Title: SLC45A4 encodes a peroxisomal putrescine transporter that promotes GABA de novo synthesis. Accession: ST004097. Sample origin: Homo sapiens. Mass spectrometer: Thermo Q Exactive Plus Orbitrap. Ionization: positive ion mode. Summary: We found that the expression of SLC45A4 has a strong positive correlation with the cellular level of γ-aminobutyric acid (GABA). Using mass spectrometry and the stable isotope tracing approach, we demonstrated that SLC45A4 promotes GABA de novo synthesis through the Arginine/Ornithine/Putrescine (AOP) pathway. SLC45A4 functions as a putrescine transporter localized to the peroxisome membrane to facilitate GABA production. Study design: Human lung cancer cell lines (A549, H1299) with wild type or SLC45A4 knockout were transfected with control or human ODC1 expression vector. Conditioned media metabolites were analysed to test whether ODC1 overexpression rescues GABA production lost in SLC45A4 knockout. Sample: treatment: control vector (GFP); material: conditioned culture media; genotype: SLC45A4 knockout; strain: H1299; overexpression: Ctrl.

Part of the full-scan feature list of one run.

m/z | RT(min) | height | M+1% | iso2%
430.265 | 2.23 | 4.2e4 | - | -
650.396 | 2.24 | 2.2e5 | 60 | -
610.932 | 2.24 | 1.7e5 | 29 | -
591.938 | 2.24 | 1.5e5 | - | -
216.028 | 2.24 | 1.0e5 | - | -
694.924 | 2.24 | 9.2e4 | - | -
199.999 | 2.24 | 6.2e4 | - | -
567.942 | 2.24 | 5.3e4 | - | -
474.291 | 2.24 | 9.1e4 | 45 | -
606.872 | 2.25 | 1.7e5 | 42 | -
629.386 | 2.25 | 7.6e4 | - | -
140.068 | 2.25 | 5.1e4 | - | -
242.053 | 2.25 | 5.0e4 | - | -
206.028 | 2.25 | 4.8e4 | - | -
716.937 | 2.26 | 6.9e4 | - | -
562.344 | 2.27 | 2.2e5 | - | -
584.859 | 2.27 | 1.5e5 | - | -
202.144 | 2.28 | 4.5e4 | - | -
185.021 | 2.28 | 7.7e4 | - | -
738.448 | 2.28 | 5.7e4 | - | -
239.978 | 2.29 | 1.3e5 | - | -
694.422 | 2.29 | 1.3e5 | 40 | -
672.911 | 2.29 | 1.1e5 | 53 | -
225.196 | 2.29 | 4.6e4 | - | -
218.023 | 2.29 | 4.2e4 | - | -
533.885 | 2.30 | 1.2e5 | - | -
199.039 | 2.30 | 1.1e5 | - | -
539.883 | 2.30 | 1.0e5 | - | -
567.942 | 2.30 | 8.5e4 | - | -
536.886 | 2.30 | 7.5e4 | - | -
595.914 | 2.30 | 6.8e4 | - | -
577.913 | 2.30 | 6.6e4 | - | -
585.360 | 2.30 | 5.3e4 | - | -
589.963 | 2.30 | 5.1e4 | - | -
158.013 | 2.30 | 4.9e4 | - | -
385.278 | 2.30 | 4.2e4 | - | -
550.914 | 2.31 | 1.9e5 | - | -
612.942 | 2.31 | 1.4e5 | - | -
580.910 | 2.31 | 8.9e4 | - | -
596.938 | 2.31 | 7.4e4 | - | -
